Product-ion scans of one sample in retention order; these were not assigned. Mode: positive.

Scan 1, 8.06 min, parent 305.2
+++ (40-100%): m/z 305.2,259.2
++ (10-40%): m/z 305.2,287.2,260.2,247.5,189.2,177.2,175.1,107.1,98.9
+ (0-10%): m/z 220.9,195.1,191.1,161.1,149.1,135.1,121.1,109.1,105.1,80.1,77.1

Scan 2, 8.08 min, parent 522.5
+++ (40-100%): m/z 522.6
++ (10-40%): m/z 480.5,447.3,359.3,224.9
+ (0-10%): m/z 520.6,485.8,479.3,451.1,433.3,424.2,334.1,303.0,301.2,290.6,288.9,245.6,235.1,227.0,211.1,184.9,93.1

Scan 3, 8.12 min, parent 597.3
+++ (40-100%): m/z 597.3
+ (0-10%): m/z 597.1,595.0,584.0,551.7,536.7,526.3,525.4,430.9,413.4,365.1,347.2,320.9,291.6,285.1,277.9,277.5,249.1,227.0,215.2,177.1,117.1

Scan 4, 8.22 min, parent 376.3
+++ (40-100%): m/z 376.3
+ (0-10%): m/z 376.4,376.2,374.3,347.2,326.5,301.1,272.7,265.1,265.1,250.2,238.6,236.1,203.1,192.0,152.1,148.1,139.1,108.0,104.2

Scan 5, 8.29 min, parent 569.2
+++ (40-100%): m/z 569.2
++ (10-40%): m/z 569.3,568.8,551.8,232.1,227.0
+ (0-10%): m/z 569.2,538.3,447.1,419.1,418.9,400.9,383.9,316.3,295.1,284.1,281.2,255.0,236.1,194.1,159.0,58.4

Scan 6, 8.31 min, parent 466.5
+++ (40-100%): m/z 466.5
++ (10-40%): m/z 262.9
+ (0-10%): m/z 466.7,466.4,464.3,463.5,452.5,434.5,430.4,425.2,416.7,401.2,397.2,384.2,315.9,284.3,257.1,242.3,238.1,221.1,199.2,137.1

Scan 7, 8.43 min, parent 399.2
+++ (40-100%): m/z 399.2
++ (10-40%): m/z 399.3
+ (0-10%): m/z 395.1,380.2,373.2,369.7,360.9,359.9,357.1,356.9,353.1,321.3,304.9,302.1,292.1,286.3,263.1,255.1,225.1,164.1,138.7,127.1

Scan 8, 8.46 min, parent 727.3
+++ (40-100%): m/z 399.2
++ (10-40%): m/z 401.2,400.2
+ (0-10%): m/z 601.8,581.4,567.2,457.3,429.3,403.2,402.2,399.4,385.0,361.3,354.1,352.2,318.3,301.0,251.1,243.1,235.1,227.0,153.1

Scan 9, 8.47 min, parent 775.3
+++ (40-100%): m/z 399.2
++ (10-40%): m/z 401.2,400.2
+ (0-10%): m/z 775.4,718.4,707.8,659.3,657.2,639.8,514.8,447.2,430.9,397.2,390.1,371.2,362.9,318.2,285.8,242.9,219.1,197.2,156.1

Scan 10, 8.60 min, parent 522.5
+++ (40-100%): m/z 522.6
+ (0-10%): m/z 520.4,519.3,518.8,490.4,481.4,456.2,411.0,363.0,362.8,352.9,337.1,301.2,297.2,290.1,280.1,278.1,270.3,246.6,233.1,226.0,195.1

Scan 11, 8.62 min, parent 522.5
+++ (40-100%): m/z 522.6
+ (0-10%): m/z 522.7,519.9,483.2,456.3,455.3,410.9,388.8,379.1,365.3,357.1,270.3,264.3,252.3,224.1,216.9,214.9,195.1,132.8,118.1,67.4

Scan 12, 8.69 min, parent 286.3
+++ (40-100%): m/z 286.3
++ (10-40%): m/z 284.3
+ (0-10%): m/z 286.1,281.9,274.4,268.3,262.6,254.7,244.0,243.2,242.3,240.8,237.1,231.9,220.1,200.0,144.1,124.4,113.1,106.3

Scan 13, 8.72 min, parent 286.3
+++ (40-100%): m/z 286.3
++ (10-40%): m/z 284.3
+ (0-10%): m/z 286.1,284.3,284.2,281.6,275.7,268.3,267.5,256.1,254.0,253.1,225.2,224.7,219.1,208.1,197.1,187.1,183.0,180.7,82.6,70.6

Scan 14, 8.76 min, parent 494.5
+++ (40-100%): m/z 494.6
++ (10-40%): m/z 227.0
+ (0-10%): m/z 492.6,492.3,459.8,383.8,360.9,347.0,336.5,329.0,288.9,283.3,278.2,264.3,242.3,227.0,189.1,184.9,177.1,175.1,135.0,123.1

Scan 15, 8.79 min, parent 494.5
+++ (40-100%): m/z 494.6
++ (10-40%): m/z 288.9
+ (0-10%): m/z 494.2,492.5,492.4,491.5,491.2,457.3,424.9,382.3,365.3,359.1,323.1,317.2,304.2,300.2,278.2,270.3,267.2,267.1,242.3,227.0

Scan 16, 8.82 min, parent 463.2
+++ (40-100%): m/z 463.2,460.7,460.2,396.2,360.1,351.7,351.2,351.2,335.3,316.3,310.3,290.9,278.2,265.2,259.9,258.9,242.3,198.0,186.1,179.1,149.1,139.1

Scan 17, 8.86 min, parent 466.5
+++ (40-100%): m/z 466.5
+ (0-10%): m/z 466.3,463.3,450.8,435.2,423.3,422.9,418.2,365.1,353.2,331.2,323.6,285.0,279.1,270.4,249.1,242.3,239.1,226.9,225.0,213.1,206.1

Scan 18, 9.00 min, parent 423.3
+++ (40-100%): m/z 423.3
+ (0-10%): m/z 423.4,400.9,385.3,382.2,381.3,354.9,323.1,288.9,288.9,232.2,228.6,223.1,223.1,220.9,197.1,191.1,180.1,159.0,146.0,137.0,100.0

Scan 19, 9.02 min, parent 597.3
+++ (40-100%): m/z 597.4
++ (10-40%): m/z 595.4,227.0,173.0
+ (0-10%): m/z 597.5,533.0,525.1,513.4,466.4,444.0,430.7,407.3,350.9,343.2,324.2,302.2,213.1,201.1,176.0,145.1,135.1,133.1

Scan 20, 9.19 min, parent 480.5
+++ (40-100%): m/z 480.5
++ (10-40%): m/z 478.5
+ (0-10%): m/z 480.3,478.4,443.3,441.1,439.1,351.7,332.2,269.1,268.0,252.7,226.2,226.1,220.9,204.6,194.1,162.9,149.1,139.1,117.0,89.8

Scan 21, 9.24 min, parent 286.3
+++ (40-100%): m/z 286.3
++ (10-40%): m/z 284.3
+ (0-10%): m/z 268.3,262.9,261.9,261.0,231.1,220.9,220.9,195.1,152.5,69.0

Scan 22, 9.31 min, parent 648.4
+++ (40-100%): m/z 648.4
++ (10-40%): m/z 589.7,461.3,461.2
+ (0-10%): m/z 646.2,645.4,605.4,603.3,602.8,571.4,555.8,554.3,533.3,450.9,447.0,444.9,442.9,378.9,347.2,325.1,243.9,227.0

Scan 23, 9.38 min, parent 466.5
+++ (40-100%): m/z 466.5
+ (0-10%): m/z 466.8,466.7,466.4,464.3,464.3,460.7,460.2,449.4,448.9,427.0,426.2,380.4,281.3,242.3,227.0,211.6,206.1,199.1,170.0,163.1,133.1

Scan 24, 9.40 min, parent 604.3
+++ (40-100%): m/z 604.4
+ (0-10%): m/z 604.6,604.5,602.6,597.5,570.4,544.2,525.4,511.9,450.8,435.1,431.9,422.8,401.9,330.9,328.2,301.2,301.1,284.2,276.1,262.9,239.1

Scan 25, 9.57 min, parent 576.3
+++ (40-100%): m/z 576.4
++ (10-40%): m/z 574.4,573.9,573.4,442.9
+ (0-10%): m/z 576.1,573.3,565.9,559.4,507.4,507.1,480.6,465.3,430.9,371.2,288.9,263.1,253.1,227.9,221.9,220.9,137.1

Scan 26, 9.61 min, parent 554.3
+++ (40-100%): m/z 554.4
+ (0-10%): m/z 554.2,552.4,551.9,551.3,550.7,544.4,543.9,512.8,487.3,463.8,450.8,422.9,417.2,385.2,337.2,227.0,177.1,129.0,116.1,80.7,52.5

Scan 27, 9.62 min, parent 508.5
+++ (40-100%): m/z 508.6
++ (10-40%): m/z 465.2,306.9,226.9
+ (0-10%): m/z 508.5,504.6,493.1,468.3,465.3,460.2,443.1,439.2,439.2,383.2,371.2,319.0,285.8,284.3,262.1,164.1,159.0,98.1

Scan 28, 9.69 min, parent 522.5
+++ (40-100%): m/z 522.6
+ (0-10%): m/z 522.8,522.7,522.3,520.6,519.3,515.3,506.5,502.5,482.3,480.9,438.3,435.9,328.9,270.3,264.3,237.1,222.9,203.1,187.4,184.9,175.1

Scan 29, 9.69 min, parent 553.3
+++ (40-100%): m/z 553.4
++ (10-40%): m/z 551.3
+ (0-10%): m/z 553.5,553.1,551.6,550.6,534.6,534.6,532.5,531.9,531.4,513.1,511.4,484.4,483.3,430.9,420.9,417.2,387.2,371.2,324.8,282.9

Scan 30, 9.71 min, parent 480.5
+++ (40-100%): m/z 480.5
+ (0-10%): m/z 480.3,477.3,450.2,435.3,411.7,400.2,377.0,355.6,345.2,334.8,312.3,311.3,311.3,310.5,287.9,286.3,270.3,228.3,205.9,184.9,125.0

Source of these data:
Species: Cyanobacteria
Instrument: maXis
Preparation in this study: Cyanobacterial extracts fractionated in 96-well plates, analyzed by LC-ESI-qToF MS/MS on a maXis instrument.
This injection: method: LC-ESI-qToF MS/MS, maXis
Dataset: Cyanobacteria
